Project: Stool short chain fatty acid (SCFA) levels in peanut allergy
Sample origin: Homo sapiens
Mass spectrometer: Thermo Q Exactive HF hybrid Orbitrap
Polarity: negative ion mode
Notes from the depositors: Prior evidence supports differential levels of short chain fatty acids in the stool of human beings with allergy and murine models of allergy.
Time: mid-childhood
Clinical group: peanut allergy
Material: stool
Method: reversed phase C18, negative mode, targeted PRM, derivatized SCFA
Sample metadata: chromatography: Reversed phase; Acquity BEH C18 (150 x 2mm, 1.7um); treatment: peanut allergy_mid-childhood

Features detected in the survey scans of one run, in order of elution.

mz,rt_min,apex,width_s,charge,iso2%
159.1015,9.58,8.1e3,8,-,-
239.9344,9.58,7.2e3,3,-,-
266.1303,9.58,2.4e4,3,-,-
336.1755,9.58,1.1e4,4,-,-
228.9596,9.58,8.9e3,34,-,-
473.0881,9.59,1.8e4,3,-,-
385.1324,9.59,8.1e3,6,-,-
344.1250,9.59,7.3e3,1,-,-
151.0389,9.59,1.2e4,16,-,-
329.1261,9.59,1.0e4,2,-,-
248.8994,9.60,1.2e4,15,-,-
309.1316,9.60,1.1e4,8,-,-
241.8820,9.60,1.1e4,29,-,-
366.8744,9.60,9.1e3,49,-,-
235.9903,9.60,8.3e3,38,-,-
263.8892,9.60,7.7e3,3,-,-
297.0589,9.60,7.3e3,3,-,-
316.8965,9.60,7.2e3,3,-,-
242.1757,9.60,6.9e3,8,-,-
287.1287,9.60,6.9e3,3,-,-
225.9151,9.60,6.3e3,5,-,-
242.1473,9.60,1.8e4,8,-,-
279.0847,9.60,8.8e3,25,-,-
301.2017,9.60,7.5e3,2,-,-
195.0403,9.60,6.9e3,3,-,-
392.8696,9.60,6.7e3,1,-,-
339.9083,9.60,6.4e3,3,-,-
323.1496,9.60,1.1e4,5,-,-
187.1330,9.60,7.2e3,13,-,-
288.9143,9.60,6.8e3,9,-,-
390.9013,9.60,6.7e3,2,-,-
363.1247,9.61,8.4e3,9,-,-
394.8913,9.61,7.9e3,11,-,-
411.8933,9.61,6.8e3,10,-,-
244.9849,9.62,6.3e3,9,-,-
308.1560,9.62,1.3e4,9,-,-
243.1596,9.62,6.6e3,2,-,-
171.9797,9.63,9.9e3,4,-,-
219.9495,9.63,6.4e3,8,-,-
252.9234,9.63,3.0e4,5,-,-
197.1539,9.63,1.7e4,8,-,-
292.8702,9.63,1.0e4,6,-,-
383.2073,9.63,6.8e3,7,-,-
345.1551,9.64,1.9e4,5,-,-
254.9205,9.64,7.4e3,3,-,-
214.1068,9.64,7.1e3,7,-,-
318.0615,9.64,7.1e3,4,-,-
344.1252,9.64,6.9e3,2,-,-
325.9007,9.65,9.1e3,30,-,-
269.1392,9.65,8.8e3,11,-,-
430.9280,9.65,8.0e3,5,-,-
168.9191,9.65,6.5e3,3,-,-
320.8708,9.65,6.3e3,5,-,-
274.8854,9.65,6.3e3,12,-,-
180.9290,9.65,9.6e3,19,-,-
388.8909,9.65,9.2e3,44,-,-
285.1341,9.65,8.3e3,6,-,-
184.8948,9.65,6.6e3,3,-,-
165.8933,9.66,1.1e4,28,-,-
365.8884,9.66,8.5e3,2,-,-
268.8682,9.66,8.1e3,8,-,-
159.9808,9.66,8.0e3,30,-,-
198.9218,9.66,7.4e3,5,-,-
162.0186,9.66,6.9e3,6,-,-
437.8481,9.66,6.8e3,6,-,-
175.0601,9.66,6.8e3,2,-,-
314.9236,9.66,8.1e3,17,-,-
392.8694,9.66,6.9e3,3,-,-
371.1893,9.67,1.8e4,10,-,-
206.0563,9.67,1.0e4,3,-,-
423.1458,9.67,1.0e4,11,-,-
201.0760,9.67,6.4e3,11,-,-
438.2786,9.68,1.8e4,11,-,-
307.8901,9.68,8.9e3,84,-,-
263.8890,9.68,6.8e3,3,-,-
154.9950,9.68,7.5e3,5,-,-
178.8143,9.68,7.5e3,11,-,-
369.1737,9.68,7.3e3,3,-,-
389.8911,9.68,7.1e3,3,-,-
307.1161,9.68,7.0e3,4,-,-
215.0091,9.69,2.8e4,2,-,-
181.0860,9.69,2.1e4,10,-,-
331.1912,9.69,9.1e3,2,-,-
387.1481,9.69,6.8e3,3,-,-
357.1545,9.69,6.4e3,4,-,-
309.0991,9.69,6.3e3,2,-,-
336.1562,9.69,9.3e3,2,-,-
381.0877,9.69,8.7e3,5,-,-
430.8602,9.69,7.3e3,12,-,-
476.1086,9.70,1.5e4,3,-,-
382.8609,9.70,8.2e3,9,-,-
444.8908,9.70,7.5e3,12,-,-
164.0455,9.70,7.5e3,11,-,-
317.1390,9.70,6.3e3,2,-,-
198.9217,9.70,6.3e3,2,-,-
174.9138,9.71,1.6e4,20,-,-
315.0732,9.71,1.5e4,2,-,-
411.8543,9.71,7.2e3,6,-,-
384.8841,9.71,6.8e3,13,-,-
385.9386,9.71,6.6e3,5,-,-
399.1784,9.71,6.4e3,1,-,-
369.9053,9.71,8.5e3,19,-,-
316.8964,9.71,7.4e3,19,-,-
162.8923,9.71,6.3e3,4,-,-
402.1464,9.72,2.9e4,3,-,-
297.2448,9.72,2.5e4,10,-,-
400.9089,9.72,7.9e3,29,-,-
352.9118,9.72,7.6e3,14,-,-
312.9350,9.72,6.3e3,8,-,-
431.2284,9.73,1.1e4,2,-,-
237.9556,9.73,6.4e3,8,-,-
286.9696,9.73,6.9e3,10,-,-
255.1235,9.73,6.5e3,4,-,-
227.1283,9.74,1.6e4,7,-,-
365.8885,9.74,9.8e3,2,-,-
377.1401,9.74,6.6e3,6,-,-
198.0785,9.74,6.3e3,7,-,-
229.9005,9.75,7.9e3,9,-,-
344.1251,9.75,7.6e3,5,-,-
234.1576,9.75,6.4e3,16,-,-
181.9367,9.75,6.5e3,4,-,-
411.1457,9.76,1.4e4,5,-,-
255.0368,9.76,1.4e4,3,-,-
297.1167,9.76,1.2e4,11,-,-
285.1705,9.76,1.0e4,7,-,-
214.1068,9.76,7.1e3,2,-,-
187.8727,9.76,6.7e3,9,-,-
316.8870,9.76,6.7e3,7,-,-
254.9053,9.76,6.5e3,9,-,-
411.1331,9.76,6.3e3,7,-,-
184.8948,9.77,7.0e3,2,-,-
336.8556,9.77,6.8e3,8,-,-
360.1725,9.77,7.9e3,3,-,-
170.8322,9.77,7.7e3,17,-,-
450.2243,9.77,7.5e3,2,-,-
369.1737,9.78,7.8e3,8,-,-
239.9345,9.78,6.7e3,9,-,-
288.9143,9.78,6.6e3,3,-,-
285.0474,9.79,1.1e4,2,-,-
273.9180,9.79,1.0e4,78,-,-
203.0556,9.79,8.5e3,14,-,-
193.9313,9.79,6.6e3,2,-,-
385.1219,9.79,9.4e3,10,-,-
247.8897,9.79,7.2e3,2,-,-
403.8781,9.79,7.0e3,7,-,-
282.0915,9.79,6.6e3,2,-,-
328.8941,9.79,6.4e3,10,-,-
169.0496,9.80,6.5e3,6,-,-
219.9494,9.80,8.7e3,21,-,-
313.1282,9.80,6.5e3,2,-,-
297.2424,9.81,2.5e4,6,-,-
190.9464,9.81,1.2e4,26,-,-
383.2073,9.81,9.1e3,6,-,-
162.0186,9.81,8.5e3,8,-,-
263.8891,9.81,6.3e3,6,-,-
234.9758,9.82,7.1e3,3,-,-
283.1006,9.82,1.0e4,7,-,-
315.1599,9.82,8.0e3,2,-,-
426.8478,9.82,7.2e3,6,-,-
189.0759,9.82,6.5e3,3,-,-
430.8601,9.83,7.2e3,20,-,-
187.0602,9.83,6.4e3,4,-,-
209.9347,9.84,7.5e3,36,-,-
255.1235,9.84,6.6e3,2,-,-
359.1705,9.84,7.7e3,6,-,-
292.9867,9.84,7.0e3,16,-,-
159.1015,9.84,6.9e3,22,-,-
253.9032,9.84,6.4e3,4,-,-
297.0610,9.85,2.7e4,14,-,-
459.8839,9.85,8.2e3,4,-,-
235.8611,9.85,7.9e3,28,-,-
305.9173,9.85,7.5e3,21,-,-
283.0854,9.85,8.2e3,19,-,-
259.8159,9.85,6.7e3,2,-,-
424.9112,9.86,7.6e3,6,-,-
334.0872,9.86,1.9e4,3,-,-
307.0681,9.86,1.4e4,4,-,-
343.0456,9.86,7.9e3,2,-,-
274.8854,9.86,6.4e3,10,-,-
390.9011,9.86,6.4e3,9,-,-
209.0118,9.86,6.4e3,7,-,-
463.1383,9.87,1.5e4,7,-,-
269.1392,9.87,1.3e4,8,-,-
288.9531,9.87,1.0e4,70,-,-
215.0918,9.87,9.1e3,32,-,-
178.8143,9.87,8.5e3,16,-,-
399.9194,9.87,6.6e3,3,-,-
453.8670,9.87,6.4e3,3,-,-
308.0618,9.87,2.5e4,3,-,-
366.9786,9.87,1.3e4,3,-,-
295.1370,9.87,8.7e3,12,-,-
221.9022,9.87,8.7e3,45,-,-
368.9763,9.87,7.1e3,3,-,-
181.9309,9.87,7.1e3,34,-,-
343.1755,9.87,6.4e3,4,-,-
288.8584,9.87,6.3e3,2,-,-
338.0757,9.88,2.1e4,3,-,-
271.0854,9.88,8.5e3,3,-,-
328.1832,9.88,7.0e3,10,-,-
237.8971,9.88,6.5e3,2,-,-
